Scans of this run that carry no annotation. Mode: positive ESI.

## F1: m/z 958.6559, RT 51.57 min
#mz	Rel. Int.
958.6482	100
941.8633	46
940.6942	9
925.5582	15
900.7196	15
842.8217	8
704.9441	8
687.7410	44
661.7184	30
660.3264	11
621.3690	61
538.4385	9
415.8312	10
338.1929	13

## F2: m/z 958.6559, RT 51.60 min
#mz	Rel. Int.
958.6675	100
941.6571	28
916.2917	10
900.0947	12
873.6997	12
783.4795	11
661.6008	22
659.8866	13
657.8541	11
629.2025	9
621.4246	33
615.5023	9
338.2813	18
336.1654	9

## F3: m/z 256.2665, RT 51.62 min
#mz	Rel. Int.
239.1377	37
238.1895	100
228.2525	50
227.2118	14
224.1578	26
202.1660	12
199.0881	16
182.1917	29
180.0560	45
140.0906	16
127.0599	17
122.1019	14
116.0854	33
111.0933	14

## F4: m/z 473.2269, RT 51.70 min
#mz	Rel. Int.
473.2268	100
417.2605	7
417.1631	29
387.1526	4
361.1964	14
361.0997	6
297.2845	1
229.0031	1
165.0330	4
147.0221	4
117.0114	6
101.0615	2

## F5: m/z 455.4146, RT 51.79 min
#mz	Rel. Int.
399.0702	71
398.0678	16
313.3239	8
281.1230	10
243.0701	22
242.0683	29
241.0648	24
225.0599	71
224.0575	100
223.0543	95
175.0192	6
159.0831	6
123.1187	6
117.0380	33

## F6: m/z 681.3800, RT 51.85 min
#mz	Rel. Int.
663.6880	7
645.8695	5
623.4060	5
622.3941	100
621.6291	18

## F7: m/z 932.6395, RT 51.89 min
#mz	Rel. Int.
915.7234	39
914.6390	19
813.6328	16
689.6166	11
687.7205	15
661.7518	100
659.6221	12
643.4725	22
639.5068	16
633.7064	39
621.4710	11
547.7900	10
247.1281	13
195.0879	10

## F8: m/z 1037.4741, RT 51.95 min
#mz	Rel. Int.
1021.9503	42
1019.5813	100
1018.3618	58
1009.5844	49
973.2161	64
965.8138	41
906.9685	48
813.3368	71
715.7585	46
620.1782	51
558.6805	41
523.4401	45
464.3890	42
434.9278	64

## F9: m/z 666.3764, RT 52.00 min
#mz	Rel. Int.
621.3172	100
565.2545	17
509.1907	40
453.1279	6
433.1593	4
335.1810	11
279.1175	9
271.2087	7

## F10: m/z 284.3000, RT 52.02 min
#mz	Rel. Int.
267.2673	100
266.2641	15
250.0202	5
249.2349	47
247.2881	9
228.9463	78
199.1590	4
157.1959	7
147.0118	6
102.1070	9

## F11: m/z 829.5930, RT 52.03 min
#mz	Rel. Int.
812.5410	6
811.7063	6
773.6630	4
769.6478	5
611.4241	11
610.4734	9
573.6182	26
392.1891	4
247.1758	7
219.1091	100

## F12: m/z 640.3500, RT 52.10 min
#mz	Rel. Int.
623.4860	100
622.7702	12
584.3273	27
583.3905	10
434.2503	18
433.2790	11
387.2551	6

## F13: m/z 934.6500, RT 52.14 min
#mz	Rel. Int.
917.6752	37
916.4471	21
900.0447	23
878.7559	27
689.6412	43
675.7275	28
663.6465	100
661.6715	64
655.3455	64
635.7131	67
623.3586	27
622.4287	21
621.5344	24
549.6281	29

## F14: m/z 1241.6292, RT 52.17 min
#mz	Rel. Int.
1233.2578	7
1198.2006	6
1132.3502	4
1110.8671	10
1052.8544	5
931.5924	4
737.3737	8
621.3856	100

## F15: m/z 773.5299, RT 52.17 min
#mz	Rel. Int.
773.5297	35
746.8013	6
706.1048	7
509.1881	9
448.4374	6
410.3046	7
325.3252	56
310.7959	6
256.0440	6
254.3010	6
219.1762	34
191.1463	11
184.0753	100
133.8566	6

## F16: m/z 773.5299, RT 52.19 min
#mz	Rel. Int.
756.5233	39
755.9014	19
754.8733	6
700.2823	15
554.3199	6
532.1209	7
325.3951	9
219.1251	100
203.0713	5
191.0432	16

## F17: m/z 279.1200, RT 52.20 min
#mz	Rel. Int.
261.2830	9
225.0189	7
223.0255	100
221.0605	5
215.1606	70
205.0178	19
192.9877	10
187.1855	13
159.0516	8

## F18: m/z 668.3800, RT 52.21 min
#mz	Rel. Int.
623.3243	100
622.3208	12
567.2606	10
511.1971	27
510.1947	20
455.1340	6
454.1306	5
337.1870	4
336.1842	5
280.1212	5
279.1172	5

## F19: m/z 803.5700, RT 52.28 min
#mz	Rel. Int.
786.4742	60
785.4011	11
730.5862	12
729.5969	5
221.1258	19
220.1280	84
219.1230	100
204.1323	4
203.0808	8

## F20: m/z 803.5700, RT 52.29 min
#mz	Rel. Int.
786.6138	40
785.8500	13
784.6173	6
730.5610	14
729.5204	5
221.1494	21
220.1048	82
219.1071	100
204.1348	7
203.1370	5
182.1396	4

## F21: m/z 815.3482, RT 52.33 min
#mz	Rel. Int.
195.0382	100
184.0753	16
116.9693	33

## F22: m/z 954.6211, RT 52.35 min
#mz	Rel. Int.
937.6057	100
899.4564	61
898.4486	73
892.8021	17
746.0441	22
743.2150	20
734.3951	15
700.8707	19
698.7346	26
657.7740	28
635.5853	15
599.8265	26
475.3733	25
255.1908	19

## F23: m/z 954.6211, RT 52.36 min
#mz	Rel. Int.
937.6897	100
936.7192	57
903.6934	28
899.8530	19
882.7656	21
881.6721	43
677.7704	24
643.5144	34
607.5735	28
602.8562	25
601.6592	20
473.9012	31
427.4936	19
311.2990	37

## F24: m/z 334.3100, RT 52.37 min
#mz	Rel. Int.
316.9306	13
316.2251	41
295.2895	4
283.2911	28
279.1325	100
278.3209	12
277.1708	29
237.0325	5
236.1397	4
223.1553	26
208.1428	5
206.8099	15
162.1805	4
110.1518	7

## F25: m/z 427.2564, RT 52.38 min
#mz	Rel. Int.
427.2559	100
347.1564	6
297.0674	7
295.0882	6
281.0722	13
279.0931	10
279.0569	4
265.0771	15
263.0616	5
229.0039	17
213.0088	7
210.9931	6
197.0137	6
194.9981	3

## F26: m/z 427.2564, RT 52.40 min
#mz	Rel. Int.
347.2294	8
345.1077	8
329.1246	100
279.0848	7
277.0608	7
263.0267	12
261.0417	95
247.0474	92
194.9797	13
178.9926	64
164.9805	5

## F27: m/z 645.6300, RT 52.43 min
#mz	Rel. Int.
628.4484	7
627.5074	10
334.3066	100

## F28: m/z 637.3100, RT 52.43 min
#mz	Rel. Int.
637.3057	13
581.2493	100
525.1855	42
469.1226	5
393.0907	23
337.0271	10

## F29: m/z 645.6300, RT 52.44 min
#mz	Rel. Int.
628.6465	7
627.5793	9
334.3342	100

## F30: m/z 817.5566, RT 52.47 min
#mz	Rel. Int.
235.1718	100
219.1765	82
217.1608	62
195.0380	6
184.0754	7
163.1134	16
161.0976	7

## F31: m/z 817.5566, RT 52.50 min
#mz	Rel. Int.
782.5079	12
744.5759	7
688.3389	15
670.3334	66
669.3762	12
632.3810	10
614.3432	100
613.7183	14
576.3549	10
379.2319	8
235.1127	15
219.1344	55
217.1282	76
194.9463	12

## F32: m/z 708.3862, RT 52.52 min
#mz	Rel. Int.
663.4654	11
621.3165	100
607.3963	38
565.2522	10
551.3337	45
509.1900	32
495.2693	18
453.1209	7
335.1782	11
215.1431	6
186.0797	5
185.0785	16
184.0753	62

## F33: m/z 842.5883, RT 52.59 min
#mz	Rel. Int.
825.7384	44
824.6390	58
823.5864	37
807.6611	41
787.4792	64
786.4963	27
783.6312	33
636.4838	67
624.5453	36
585.6304	29
571.5522	29
558.6385	33
228.2504	55
227.2374	100

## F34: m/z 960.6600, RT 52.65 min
#mz	Rel. Int.
943.7556	50
942.7687	31
925.8452	26
804.3879	12
754.4442	17
689.7306	49
663.7512	13
661.7302	43
635.5863	15
623.3989	58
622.4966	52
621.4912	100
603.6738	21
575.6716	21

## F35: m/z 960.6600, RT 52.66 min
#mz	Rel. Int.
943.6517	26
753.0797	11
733.0386	15
703.3890	8
689.6825	35
687.7200	9
663.7521	9
661.7554	19
623.3220	47
622.3186	38
621.4289	100
603.9098	11
353.3663	9
340.2927	92

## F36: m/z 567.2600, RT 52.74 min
#mz	Rel. Int.
567.2598	100
511.1977	24
509.1703	5
455.1342	9
379.1008	16
378.0984	16
377.0941	7
280.1205	6
279.1166	5
272.2129	4
224.0573	7
223.0556	5
216.1482	4
215.1464	5

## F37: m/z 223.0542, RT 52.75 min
#mz	Rel. Int.
209.1082	5
207.0326	6
206.0242	7
205.0722	100
195.1201	5
183.1082	8
177.1477	7
159.1466	48
157.1165	7
143.0451	21
141.1073	17

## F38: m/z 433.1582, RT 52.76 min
#mz	Rel. Int.
377.0753	100
320.9983	21
279.0823	17
244.9672	9
223.0147	6
215.1183	6

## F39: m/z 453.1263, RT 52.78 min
#mz	Rel. Int.
453.1284	75
398.0688	4
397.0652	50
297.1290	7
279.1180	13
241.0654	35
224.0580	5
223.0548	100
175.0177	6
159.0825	6

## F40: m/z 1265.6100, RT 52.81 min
#mz	Rel. Int.
645.2990	64
644.3300	100
643.3420	62

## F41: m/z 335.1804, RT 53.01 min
#mz	Rel. Int.
283.2544	5
282.1395	6
281.1403	5
280.1270	100
279.1392	53
278.1569	12
277.2561	8
272.2249	30
244.2166	55
243.2841	8
224.0332	15
223.0833	23
216.2248	6

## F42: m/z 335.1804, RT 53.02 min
#mz	Rel. Int.
335.1790	100
283.1855	6
282.2463	6
280.1374	89
279.1016	43
278.1620	11
277.1190	6
272.2249	33
244.1552	57
243.1909	7
224.1143	15
223.0124	23
216.1521	6
214.1908	4

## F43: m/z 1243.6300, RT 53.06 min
#mz	Rel. Int.
1037.8152	6
623.4455	31
622.4313	100
621.4117	26
567.5282	5
434.3868	5
433.7824	4

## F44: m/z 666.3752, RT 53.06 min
#mz	Rel. Int.
621.3176	100
565.2551	14
509.1911	43
453.1281	9
433.1595	7
335.1810	10
279.1176	11
271.2089	8
223.0544	5

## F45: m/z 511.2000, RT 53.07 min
#mz	Rel. Int.
511.1971	100
455.1338	32
454.1313	28
453.1280	4
399.0709	3
398.0677	4
298.1318	3
281.1233	5
280.1210	10
279.1176	7
241.0651	3
225.0600	9
224.0576	21
223.0545	24

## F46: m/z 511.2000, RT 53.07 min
#mz	Rel. Int.
455.1270	19
454.1998	100
453.2870	21
398.1363	5
280.1645	7
279.1490	5
224.0689	8
223.0896	9

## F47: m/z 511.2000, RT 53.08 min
#mz	Rel. Int.
455.1360	22
454.2025	100
453.2910	22
398.1154	5
280.1556	7
279.1517	5
224.0665	8
223.0774	10

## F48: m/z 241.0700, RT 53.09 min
#mz	Rel. Int.
223.0468	100
213.1318	4
185.0959	5
159.0663	10
147.0173	11
143.0454	17

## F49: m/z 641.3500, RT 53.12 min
#mz	Rel. Int.
624.3133	100
585.3085	53
584.4182	23
435.2518	85
434.2110	54
433.2031	30
389.1558	30
388.2633	18
387.2439	10
378.0251	5
333.2006	5
332.1357	8
331.3004	5

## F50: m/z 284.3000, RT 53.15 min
#mz	Rel. Int.
267.2246	100
266.1802	65
249.2254	39
247.2948	7
228.1264	18
226.9917	14
214.2662	5
213.2097	6
172.2080	6
171.1668	6
164.1609	5
157.1732	5
153.1158	4

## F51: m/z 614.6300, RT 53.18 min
#mz	Rel. Int.
597.4797	100
596.5241	25
579.5367	11
558.3410	61
557.5123	10
510.0871	7
497.4300	7
458.4354	11
402.2828	8
373.1617	7
359.1895	24
358.1390	23
357.0454	38
356.2283	8

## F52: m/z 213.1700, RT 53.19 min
#mz	Rel. Int.
213.1663	100
198.1425	1
171.1185	1
157.1030	1

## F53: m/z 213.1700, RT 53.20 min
#mz	Rel. Int.
210.1551	6
201.0204	13
196.1147	12
195.1086	100
185.2405	16
175.1917	6
171.0950	13
157.1596	76
155.0520	7
143.0909	11
138.9655	7

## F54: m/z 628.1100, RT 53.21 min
#mz	Rel. Int.
611.4872	9
610.5388	6
609.4814	6
572.3851	6
571.2320	16
515.1898	4
342.3286	11
341.2726	100
269.2468	7
203.1689	5

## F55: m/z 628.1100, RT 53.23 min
#mz	Rel. Int.
611.3425	9
610.4514	7
572.3810	10
571.5333	11
570.7118	5
342.3006	10
341.2532	100
283.1718	5
269.1899	8

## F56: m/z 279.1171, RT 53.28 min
#mz	Rel. Int.
223.0347	100
215.1143	36
205.0145	10

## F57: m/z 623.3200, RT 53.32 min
#mz	Rel. Int.
623.3241	100
435.1646	15
434.1621	33
433.1589	19
378.0987	4
377.0951	3
321.0310	2
296.1160	2
295.1129	2
245.0001	4
190.1690	2
189.1657	2
148.1219	3
147.1186	6

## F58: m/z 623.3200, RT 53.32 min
#mz	Rel. Int.
567.2961	56
566.3171	36
511.2581	22
510.2668	27
509.3003	7
454.1940	9
435.1932	27
434.2021	100
433.2195	64
378.1221	13
377.1042	12
352.1902	9
336.2840	7
295.1712	7

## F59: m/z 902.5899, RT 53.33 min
#mz	Rel. Int.
885.8822	20
884.8225	5
621.3506	6
605.7002	9
604.5448	7
603.6895	100
602.9503	10
601.5762	10

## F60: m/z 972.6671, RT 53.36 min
#mz	Rel. Int.
954.9227	34
938.7987	14
936.7773	16
914.6298	16
899.6213	15
870.8652	16
731.7026	12
715.8883	14
706.2838	17
701.9346	15
621.2354	100
573.3993	17
565.3315	11
498.2391	13

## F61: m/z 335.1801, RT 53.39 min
#mz	Rel. Int.
281.0995	7
279.1018	100
277.1542	10
271.2188	39
243.1503	42
223.0319	25
215.1773	7
213.1324	9
205.0590	4

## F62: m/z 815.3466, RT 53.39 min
#mz	Rel. Int.
195.0381	100
184.0754	15
116.9692	32

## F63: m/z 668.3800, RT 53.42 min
#mz	Rel. Int.
623.3240	100
622.3192	10
567.2629	11
511.1978	27
510.1946	15
455.1333	4
454.1292	6
337.1888	5
336.1847	5
271.2102	4

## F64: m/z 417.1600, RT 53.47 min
#mz	Rel. Int.
417.1632	100
387.1529	5
361.1002	19
331.0892	3
305.0366	4
229.0048	6
215.0852	1
210.9942	2
165.0329	10
147.1183	3
147.0221	7
117.0112	32

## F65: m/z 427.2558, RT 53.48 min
#mz	Rel. Int.
427.2559	100
347.1563	6
297.0675	8
295.0881	7
281.0721	16
279.0929	12
279.0566	5
265.0770	18
263.0615	5
229.0038	21
214.9881	4
213.0087	9
210.9931	8
197.0136	8

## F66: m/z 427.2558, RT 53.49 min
#mz	Rel. Int.
410.3976	6
409.4264	7
347.2563	7
345.0782	7
329.1456	100
279.0878	6
277.0950	8
263.0379	14
261.0775	89
247.0290	88
194.9974	11
179.0122	59
164.9981	5

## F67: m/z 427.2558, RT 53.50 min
#mz	Rel. Int.
411.2889	5
410.3646	6
409.3746	15
347.1394	9
345.1620	10
329.1110	100
279.1116	9
277.0648	7
263.1276	12
261.0679	93
247.0361	93
194.9672	12
178.9701	63
165.0133	6

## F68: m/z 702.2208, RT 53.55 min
#mz	Rel. Int.
685.5644	29
684.7063	100
683.7976	24
667.1226	64
644.2629	20
496.2256	41
445.2302	60
429.0873	35
390.3544	77
371.1985	34
364.3335	83
339.2979	33
223.0987	18
184.0244	81

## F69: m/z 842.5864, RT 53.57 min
#mz	Rel. Int.
825.6630	52
824.6268	100
807.8079	26
787.5531	32
786.7273	24
782.6705	18
736.9510	14
657.7021	21
624.5067	53
622.4409	21
587.6904	24
585.7028	20
523.4534	43
451.3389	21

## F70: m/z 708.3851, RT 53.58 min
#mz	Rel. Int.
663.4609	7
634.4167	5
621.3167	100
607.3934	21
565.2548	12
551.3370	20
509.1924	37
495.2715	16
453.1310	7
335.1815	11
279.1172	11
186.0806	10
185.0789	23
184.0755	90

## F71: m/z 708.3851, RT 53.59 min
#mz	Rel. Int.
663.5878	30
621.3622	100

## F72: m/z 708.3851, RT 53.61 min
#mz	Rel. Int.
663.5020	43
621.3666	100
184.1611	5

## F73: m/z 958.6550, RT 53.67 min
#mz	Rel. Int.
942.3191	8
941.6290	21
940.5723	8
923.2330	11
780.9286	7
741.5543	8
715.7338	12
687.7524	23
661.8928	10
659.7100	11
635.7723	8
621.4065	100
575.5554	10
338.3282	12

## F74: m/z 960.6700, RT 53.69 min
#mz	Rel. Int.
960.6660	35
943.4877	18
902.9401	7
789.6506	6
689.7917	17
687.8287	7
663.7485	8
661.8329	18
635.7284	5
621.3734	87
575.5884	5
565.3573	7
563.5514	9
340.3798	100

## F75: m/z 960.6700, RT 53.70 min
#mz	Rel. Int.
943.9612	18
942.8065	8
904.3577	7
689.8879	26
687.7128	6
675.6957	8
663.6604	13
661.8486	20
659.6160	11
623.4021	9
622.4666	16
621.4245	100
603.9664	6
547.5421	8

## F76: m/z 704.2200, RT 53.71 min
#mz	Rel. Int.
687.4518	5
686.6353	13
685.5538	7
669.1144	16
563.6498	5
447.2112	6
431.3478	7
393.9236	5
185.0766	12
184.0404	100

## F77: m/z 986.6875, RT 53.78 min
#mz	Rel. Int.
621.3328	56
366.3730	100

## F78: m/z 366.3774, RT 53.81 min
#mz	Rel. Int.
349.3797	14
348.3660	14
310.2767	25
296.3185	19
282.2919	19
268.3197	14
265.2226	14
254.2307	23
226.2499	22
212.2114	18
198.1519	25
184.2042	10
170.1985	8
102.1172	100

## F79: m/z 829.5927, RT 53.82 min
#mz	Rel. Int.
610.3536	4
219.1766	100
184.0752	5

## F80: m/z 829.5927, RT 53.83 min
#mz	Rel. Int.
812.6173	8
811.8436	5
811.1926	12
794.5369	6
773.8420	4
770.7759	5
769.6072	6
611.3287	11
610.3650	22
573.4619	12
392.2587	4
219.1234	100
203.1860	8

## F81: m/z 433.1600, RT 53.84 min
#mz	Rel. Int.
377.1456	100
321.0474	15
279.0679	12
245.0184	6
223.0224	4

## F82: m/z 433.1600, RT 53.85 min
#mz	Rel. Int.
415.4558	5
377.1057	100
321.0185	15
279.0899	11
244.9816	6
223.1042	5

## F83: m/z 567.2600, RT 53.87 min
#mz	Rel. Int.
549.5319	9
511.2476	100
510.2805	27
495.5615	4
455.1930	5
337.2058	9
336.2273	8
310.3479	11
282.2923	9
281.2915	9
273.3119	4

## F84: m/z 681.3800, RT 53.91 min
#mz	Rel. Int.
663.3775	11
646.3172	6
625.4213	5
623.1422	8
622.4097	100
621.3497	19

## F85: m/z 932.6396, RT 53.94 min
#mz	Rel. Int.
932.6292	73
915.9092	13
915.0453	55
876.3353	27
874.6259	56
675.6488	17
661.8059	100
659.7258	34
633.8831	34
621.6519	13
606.0046	22
547.5725	14
521.6917	20
311.3867	18

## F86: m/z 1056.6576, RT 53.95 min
#mz	Rel. Int.
1038.8298	36
1024.1320	16
1000.8401	13
982.7321	17
932.8837	20
900.1158	21
806.8488	13
797.6216	20
785.7627	30
756.9701	26
719.4305	15
668.7990	18
621.5049	100
311.2717	19

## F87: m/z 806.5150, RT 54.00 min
#mz	Rel. Int.
806.5164	100
588.3474	15
370.1779	22
241.1590	4
219.1767	5
184.0755	26
152.0083	5

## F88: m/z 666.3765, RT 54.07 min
#mz	Rel. Int.
621.3170	100
565.2543	17
509.1905	40
453.1277	7
433.1589	5
335.1807	11
279.1175	9
271.2087	7

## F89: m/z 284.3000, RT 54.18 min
#mz	Rel. Int.
266.2446	33
250.0913	8
249.2926	100
248.3145	21
247.2727	7
213.2496	9
186.9263	8
177.1813	10
158.1978	11
156.1616	8
153.1677	12
151.1975	10
139.1714	6
129.1735	6

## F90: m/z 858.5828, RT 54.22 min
#mz	Rel. Int.
841.5802	78
840.7323	72
823.6187	61
803.5450	33
802.5441	100
801.6013	49
795.6823	37
787.3491	28
675.6210	28
601.5522	72
587.6495	31
561.5634	31
220.1159	37
219.0301	30

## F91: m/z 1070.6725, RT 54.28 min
#mz	Rel. Int.
1017.1641	41
1015.2318	23
1014.6005	100
986.8406	31
970.8051	44
958.7001	24
930.0360	18
828.0608	18
771.9579	21
663.5338	19
650.6235	22
644.7402	40
643.3518	26
641.4724	18

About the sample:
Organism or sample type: Mus musculus
MS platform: LTQ Orbitrap Velos
Preparation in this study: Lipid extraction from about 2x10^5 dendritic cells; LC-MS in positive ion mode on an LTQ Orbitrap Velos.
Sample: material: dendritic cells; treatment: mock inoculum; method: lipidomics, positive mode, LTQ Orbitrap Velos; time: 24 h
Title: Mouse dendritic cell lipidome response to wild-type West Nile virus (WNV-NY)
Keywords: omics, proteomics, West Nile virus
